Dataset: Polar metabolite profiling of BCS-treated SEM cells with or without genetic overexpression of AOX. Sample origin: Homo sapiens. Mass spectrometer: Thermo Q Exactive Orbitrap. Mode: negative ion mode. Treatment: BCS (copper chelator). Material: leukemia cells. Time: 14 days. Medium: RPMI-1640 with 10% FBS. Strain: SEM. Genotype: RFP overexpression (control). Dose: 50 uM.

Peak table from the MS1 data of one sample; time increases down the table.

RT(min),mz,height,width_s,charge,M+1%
1.82,391.024,1.1e6,8,-,-
1.82,259.984,9.7e5,9,-,-
1.82,151.981,9.6e5,10,-,-
1.82,818.560,9.0e5,13,-,-
1.82,305.019,8.1e5,9,-,-
1.82,185.969,7.3e5,10,-,-
1.82,382.999,6.5e5,8,-,-
1.82,94.753,6.0e5,10,-,-
1.82,168.966,5.3e5,10,-,-
1.82,241.217,3.6e5,10,-,-
1.82,844.576,3.4e5,12,-,-
1.82,150.014,3.1e5,6,-,-
1.82,135.986,3.1e5,7,-,-
1.82,289.024,2.6e5,9,-,-
1.82,327.163,2.5e5,9,-,-
1.82,288.015,2.4e5,6,-,-
1.82,154.984,2.4e5,7,-,-
1.82,106.995,2.3e5,7,-,-
1.82,253.217,1.8e5,10,-,-
1.82,154.962,1.7e5,6,-,-
1.84,227.202,8.4e5,10,-,-
1.84,224.002,8.4e5,9,-,-
1.84,423.226,5.6e5,11,-,-
1.84,316.011,1.9e5,7,-,-
1.85,870.592,9.7e5,15,1,55
1.85,868.577,8.9e5,12,-,-
1.85,842.561,7.3e5,15,1,44
1.85,420.033,6.6e5,9,-,-
1.85,105.751,5.7e5,10,-,-
1.85,290.990,5.5e5,9,-,-
1.85,123.999,5.0e5,12,-,-
1.85,815.032,3.6e5,6,-,-
1.85,122.991,3.5e5,10,-,-
1.85,225.010,3.4e5,9,-,-
1.85,878.977,3.4e5,9,-,-
1.85,94.226,2.8e5,6,-,-
1.85,184.961,2.1e5,6,-,-
1.85,110.991,1.6e5,7,-,-
1.87,426.996,6.8e5,11,-,-
1.87,846.593,1.3e6,16,1,63
1.87,798.252,7.2e5,7,-,-
1.87,848.608,7.1e5,31,1,69
1.87,365.990,6.1e5,4,-,-
1.87,336.021,5.9e5,7,-,-
1.87,239.129,5.4e5,6,-,-
1.87,318.998,5.0e5,7,-,-
1.87,383.007,4.5e5,10,-,-
1.87,205.160,4.3e5,13,-,-
1.87,223.028,4.2e5,9,-,-
1.87,363.978,4.1e5,9,-,-
1.87,179.017,3.8e5,9,-,-
1.87,153.992,3.7e5,6,-,-
1.87,271.228,2.6e5,12,-,-
1.87,257.175,2.5e5,3,-,-
1.87,819.563,2.3e5,13,-,-
1.87,229.986,2.0e5,6,-,-
1.87,164.989,2.0e5,9,-,-
1.87,334.312,1.0e5,4,-,-
1.90,792.543,8.9e5,15,1,54
1.90,212.002,7.9e5,10,-,-
1.90,393.022,7.3e5,10,-,-
1.90,239.060,5.3e5,9,-,-
1.90,193.008,4.5e5,12,-,-
1.90,251.483,4.4e5,9,-,-
1.90,210.041,3.0e5,15,-,-
1.90,213.186,2.9e5,9,-,-
1.90,422.757,2.6e5,7,-,-
1.90,277.145,2.6e5,9,-,-
1.90,277.181,2.3e5,9,-,-
1.90,252.481,2.0e5,7,-,-
1.90,395.165,1.9e5,6,-,-
1.90,283.191,1.7e5,2,-,-
1.90,269.212,1.7e5,9,-,-
1.90,226.108,1.5e5,8,-,-
1.90,241.181,1.3e5,5,-,-
1.91,456.972,9.7e5,10,-,-
1.91,269.139,5.3e5,7,-,-
1.92,199.170,1.1e6,12,-,-
1.92,349.978,7.5e5,9,-,-
1.92,458.970,4.6e5,9,-,-
1.92,332.974,3.2e5,8,-,-
1.92,503.972,3.0e5,9,1,37
1.92,822.584,2.5e5,25,-,-
1.92,345.098,2.0e5,7,-,-
1.92,81.046,1.8e5,51,-,-
1.92,236.484,1.6e5,8,-,-
1.92,223.134,1.6e5,8,-,-
1.92,267.160,1.4e5,5,-,-
1.92,298.048,1.4e5,4,-,-
1.92,617.477,1.0e5,8,-,-
1.92,227.997,9.9e4,4,-,-
1.92,439.112,9.6e4,4,-,-
1.92,247.170,8.6e4,7,-,-
1.94,528.273,2.1e5,8,1,40
1.94,673.485,1.0e5,15,-,-
1.94,763.566,1.4e6,15,1,48
1.94,185.155,5.5e5,10,-,-
1.94,551.957,3.5e5,9,-,-
1.94,639.901,3.5e5,10,1,27
1.94,211.134,2.6e5,7,-,-
1.94,761.551,1.5e5,7,-,-
1.94,402.021,1.4e5,5,-,-
1.94,469.366,1.3e5,7,-,-
1.94,229.144,1.3e5,6,-,-
1.94,257.980,1.3e5,9,-,-
1.94,285.207,1.2e5,7,-,-
1.94,321.001,1.1e5,3,-,-
1.94,154.004,9.3e4,6,-,-
1.94,887.563,8.4e4,6,-,-
1.94,746.564,8.2e4,22,-,-
1.94,491.093,8.2e4,3,-,-
1.94,378.023,7.8e4,4,-,-
1.96,258.007,4.8e5,7,-,-
1.96,354.102,2.0e5,10,-,-
1.96,356.118,1.1e5,6,-,-
1.96,307.155,9.2e4,6,-,-
1.97,860.616,3.6e5,10,-,-
1.97,616.474,2.6e5,13,-,-
1.97,216.124,2.6e5,6,-,-
1.97,253.144,2.5e5,6,1,23
1.97,499.099,2.2e5,9,-,-
1.97,213.150,2.2e5,13,-,-
1.97,575.995,1.6e5,6,-,-
1.97,700.532,1.3e5,15,-,-
1.97,255.160,1.3e5,5,-,-
1.97,240.033,1.1e5,6,-,-
1.97,251.165,1.0e5,6,-,-
1.97,215.129,9.3e4,10,-,-
1.97,159.066,9.0e4,21,-,-
1.97,280.983,8.8e4,6,-,-
1.97,183.139,8.3e4,10,-,-
1.97,395.020,8.3e4,9,-,-
1.97,714.511,6.4e4,6,-,-
1.97,283.155,6.0e4,4,-,-
1.99,226.181,4.2e5,9,-,-
1.99,332.984,3.1e5,7,1,22
1.99,376.973,3.0e5,9,1,21
1.99,500.277,2.5e5,7,1,20
1.99,262.064,2.1e5,8,-,-
1.99,209.155,1.3e5,9,-,-
1.99,485.084,1.2e5,7,-,-
1.99,795.561,1.1e5,13,-,-
1.99,515.990,1.1e5,7,-,-
1.99,187.134,1.0e5,12,-,-
1.99,477.080,9.3e4,8,1,44
1.99,264.061,8.6e4,5,-,-
1.99,778.581,8.6e4,21,-,-
1.99,386.934,8.1e4,6,-,-
1.99,307.213,8.0e4,7,-,-
1.99,351.988,8.0e4,6,-,-
1.99,823.590,7.9e4,24,-,-
1.99,281.139,7.3e4,6,-,-
1.99,862.623,7.2e4,9,-,-
1.99,376.991,6.9e4,6,-,-
1.99,269.175,6.9e4,4,-,-
1.99,255.124,6.4e4,18,-,-
2.01,480.309,1.4e5,7,1,26
2.02,354.962,5.2e5,9,1,17
2.02,169.123,8.7e4,22,-,-
2.02,478.293,8.2e4,9,-,-
2.02,227.038,7.9e4,6,-,-
2.02,437.267,7.4e4,8,1,20
2.02,295.987,6.5e4,6,-,-
2.04,270.207,6.6e5,7,1,18
2.04,498.289,4.4e5,9,1,34
2.04,241.144,1.3e5,16,-,-
2.04,301.011,1.1e5,7,-,-
2.04,240.160,8.0e4,8,-,-
2.04,212.012,8.6e5,7,1,13
2.04,584.358,3.6e5,8,1,36
2.04,221.082,2.5e5,6,-,-
2.04,149.009,1.9e5,12,-,-
2.04,88.004,1.7e5,97,-,-
2.04,199.134,1.5e5,21,-,-
2.04,163.113,1.3e5,81,-,-
2.04,153.092,1.3e5,12,-,-
2.04,155.108,1.1e5,27,-,-
2.04,256.155,8.7e4,7,-,-
2.06,303.947,8.8e4,6,-,-
2.07,279.044,3.9e5,7,1,14
2.07,201.113,3.8e5,9,-,-
2.07,482.254,2.9e5,16,1,37
2.07,177.092,2.8e5,9,-,-
2.07,166.040,1.7e5,10,-,-
2.07,149.097,1.5e5,10,-,-
2.07,582.342,1.2e5,9,1,31
2.07,74.007,1.1e5,6,-,-
2.07,125.097,7.8e4,9,-,-
2.09,229.959,1.4e5,9,-,-
2.09,323.034,1.4e5,7,-,-
2.09,249.170,9.0e4,11,-,-
2.09,282.020,6.3e4,6,-,-
2.09,410.997,6.1e4,9,-,-
2.09,256.192,2.4e5,7,1,15
2.09,318.968,1.8e5,9,1,17
2.09,344.027,1.7e5,6,1,17
2.09,471.069,1.5e5,9,1,20
2.09,362.957,1.2e5,9,1,15
2.09,215.165,1.0e5,16,-,-
2.09,211.098,9.2e4,27,-,-
2.09,255.113,8.5e4,8,-,-
2.09,272.186,8.0e4,5,-,-
2.09,96.977,7.8e4,21,-,-
2.09,446.897,7.3e4,9,-,-
2.09,409.236,6.2e4,10,-,-
2.11,556.327,2.3e5,10,1,29
2.11,482.756,1.5e5,16,1,26
2.11,463.064,7.4e4,9,1,24
2.12,214.018,4.5e5,7,-,-
2.12,214.181,2.2e5,7,-,-
2.12,184.020,1.8e5,7,-,-
2.12,168.984,1.6e5,7,-,-
2.12,170.985,1.0e5,7,-,-
2.12,155.071,1.0e5,33,-,-
2.12,127.113,9.2e4,6,-,-
2.12,263.023,7.6e4,7,-,-
2.12,113.061,6.4e4,18,-,-
2.14,465.018,9.8e4,7,-,-
2.14,239.140,7.3e4,20,-,-
2.14,197.996,7.4e5,7,1,8
2.14,154.006,1.5e5,7,-,-
2.14,161.009,1.5e5,24,-,-
2.14,199.097,1.4e5,30,-,-
2.14,141.092,1.3e5,13,-,-
2.14,307.112,1.3e5,7,1,11
2.14,349.992,8.8e4,6,-,-
2.14,227.129,8.2e4,21,-,-
2.14,728.562,6.6e4,15,-,-
2.14,197.118,6.1e4,12,-,-
2.16,393.981,6.7e5,6,1,18
2.17,182.038,4.9e5,9,1,10
2.17,438.991,2.4e5,8,1,15
2.17,185.118,2.1e5,22,-,-
2.17,224.039,2.1e5,6,-,-
2.17,264.159,1.7e5,15,-,-
2.17,225.149,1.6e5,7,-,-
2.17,136.040,1.4e5,18,-,-
2.17,182.009,1.4e5,16,-,-
2.17,346.051,1.1e5,7,-,-
2.17,517.988,1.1e5,9,1,18
2.17,213.023,1.0e5,7,-,-
2.17,169.098,9.6e4,59,-,-
2.17,268.028,9.0e4,6,-,-
2.17,717.530,7.2e4,22,-,-
2.17,225.991,7.2e4,6,-,-
2.17,103.040,6.6e4,15,-,-
2.17,278.152,6.5e4,5,-,-
2.17,302.061,6.5e4,8,-,-
2.19,285.218,1.9e5,7,1,15
2.19,289.932,1.0e5,8,-,-
2.19,394.965,1.2e6,3,-,-
2.19,448.307,4.6e5,7,1,36
2.19,257.981,3.0e5,3,-,-
2.19,184.017,1.8e5,7,-,-
2.19,187.098,1.4e5,22,-,-
2.19,243.174,1.2e5,6,-,-
2.19,172.958,1.2e5,7,-,-
2.19,321.001,1.1e5,9,-,-
2.19,241.192,8.7e4,6,-,-
2.21,260.493,6.1e4,9,-,-
2.22,295.898,4.0e5,8,1,10
2.22,413.064,3.5e5,7,1,24
2.22,366.063,3.2e5,6,1,20
2.22,312.055,3.1e5,8,1,14
2.22,322.073,1.9e5,7,1,26
2.22,170.028,6.3e4,6,-,-
2.22,126.905,6.2e4,13,-,-
2.22,145.123,6.1e4,10,-,-
2.24,681.046,1.2e5,4,1,49
2.24,415.009,7.1e4,6,-,-
2.24,268.064,1.4e5,7,1,6
2.24,551.940,6.6e4,12,-,-
2.24,114.019,6.2e4,18,-,-
2.27,547.952,4.2e5,6,1,25
2.27,561.969,2.9e5,7,-,-
2.27,178.999,2.2e5,21,-,-
2.27,148.988,1.8e5,10,-,-
2.27,145.087,1.8e5,9,-,-
2.27,179.056,1.6e5,7,-,-
2.27,127.076,1.5e5,25,-,-
2.27,185.028,1.3e5,7,-,-
2.27,514.284,1.2e5,7,1,36
2.27,178.981,1.0e5,7,-,-
2.27,111.045,8.1e4,12,-,-
2.27,98.967,7.1e4,44,-,-
2.27,274.000,6.1e4,7,-,-
2.29,318.985,2.4e5,7,-,-
2.29,449.048,1.5e5,6,1,26
2.29,171.103,8.0e5,16,1,10
2.29,276.011,4.7e5,5,2,24
2.29,178.983,2.8e5,6,-,-
2.29,163.076,2.4e5,7,-,-
2.29,150.019,1.6e5,7,-,-
2.29,185.987,1.3e5,54,-,-
2.29,159.103,1.1e5,28,-,-
2.29,112.985,9.7e4,34,-,-
2.29,334.091,9.7e4,5,-,-
2.29,381.091,9.4e4,6,-,-
2.29,263.150,7.9e4,4,-,-
2.29,148.986,7.6e4,7,-,-
2.29,459.974,7.3e4,3,-,-
2.29,412.973,7.1e4,6,-,-
2.29,217.042,6.9e4,6,-,-
2.29,281.161,6.8e4,6,-,-
2.29,213.113,6.2e4,18,-,-
2.29,425.081,6.2e4,4,-,-
2.29,245.039,6.2e4,6,-,-
2.31,480.975,7.3e5,3,1,26
2.31,254.013,2.1e5,4,-,-
2.31,336.996,1.4e5,6,1,27
2.31,434.023,8.3e4,4,-,-
2.31,285.126,6.4e4,4,-,-
2.32,176.035,1.3e6,6,-,-
2.32,126.995,1.1e6,6,-,-
2.32,197.012,7.0e5,6,-,-
2.32,207.012,5.2e5,7,-,-
2.32,183.102,5.2e5,6,-,-
2.32,157.087,4.5e5,12,-,-
2.32,162.014,4.4e5,6,-,-
2.32,178.009,3.8e5,6,-,-
2.32,256.155,3.5e5,4,1,17
2.32,133.012,3.3e5,6,-,-
2.32,443.037,3.1e5,4,1,23
2.32,221.999,2.9e5,6,-,-
2.32,110.991,2.9e5,6,-,-
2.32,185.082,2.7e5,33,-,-
2.32,177.031,2.7e5,7,-,-
2.32,120.004,2.4e5,6,-,-
2.32,169.087,2.2e5,12,-,-
2.32,122.025,2.2e5,9,-,-
2.32,146.025,2.1e5,9,-,-
2.32,189.001,2.1e5,6,-,-
2.32,421.017,1.9e5,5,-,-
2.32,232.024,1.9e5,3,-,-
2.32,191.005,1.8e5,6,-,-
2.32,241.084,1.7e5,4,-,-
2.32,270.044,1.7e5,3,-,-
2.32,219.023,1.5e5,4,-,-
2.32,423.965,1.4e5,4,1,10
2.32,525.963,1.3e5,9,-,-
2.32,471.992,1.3e5,3,-,-
2.32,301.974,1.2e5,9,-,-
2.32,302.990,1.2e5,4,-,-
2.32,154.087,1.1e5,7,-,-
2.32,123.008,1.1e5,23,-,-
2.32,545.973,1.1e5,5,-,-
2.32,193.992,1.1e5,7,-,-
2.32,173.082,1.1e5,13,-,-
2.32,220.025,9.8e4,6,-,-
2.32,330.001,9.4e4,3,-,-
2.32,125.061,9.1e4,27,-,-
2.32,529.997,8.7e4,6,-,-
2.32,413.953,8.6e4,14,-,-
2.32,149.042,8.4e4,9,-,-
2.32,351.003,8.3e4,3,-,-
2.32,137.940,8.3e4,21,-,-
2.32,464.302,7.6e4,3,-,-
2.32,229.145,7.6e4,4,-,-
2.32,315.181,7.0e4,4,-,-
2.32,582.973,6.8e4,4,-,-
2.32,581.924,6.7e4,4,-,-
2.32,399.048,6.7e4,4,-,-
2.32,245.139,6.3e4,3,-,-
2.32,553.029,6.1e4,4,-,-
2.34,515.981,1.0e6,4,1,27
2.34,373.991,4.2e5,6,1,17
2.34,258.171,1.8e5,6,-,-
2.34,549.950,1.5e5,6,1,25
2.34,518.050,1.3e5,3,-,-
2.34,237.051,1.2e5,3,-,-
2.34,306.967,9.1e4,5,-,-
2.34,428.002,8.2e4,5,-,-
2.34,526.165,7.1e4,3,-,-
2.34,461.041,7.0e4,4,-,-
2.34,214.145,1.1e6,6,-,-
2.34,306.985,6.1e5,5,1,13
2.34,257.981,5.6e5,3,-,-
2.34,260.028,4.9e5,6,2,34
2.34,490.881,4.4e5,4,1,25
2.34,173.118,4.1e5,7,-,-
2.34,333.013,3.8e5,3,1,16
2.34,237.124,3.5e5,33,1,16
2.34,646.987,3.2e5,3,1,22
2.34,242.013,2.5e5,3,-,-
2.34,131.071,2.0e5,9,-,-
2.34,254.698,1.9e5,5,-,-
2.34,184.961,1.9e5,4,-,-
2.34,575.995,1.6e5,3,-,-
2.34,536.095,1.3e5,6,1,29
2.34,347.034,1.1e5,4,-,-
2.34,237.134,1.0e5,3,-,-
2.34,241.144,9.8e4,6,-,-
2.34,435.032,8.6e4,6,-,-
2.34,426.937,8.1e4,5,-,-
2.34,215.092,7.8e4,15,-,-
2.34,116.035,7.0e4,23,-,-
2.34,260.992,6.7e4,4,-,-
2.36,519.068,6.0e5,6,1,27
2.36,429.022,1.0e5,6,1,16
2.36,541.050,8.3e4,6,1,42
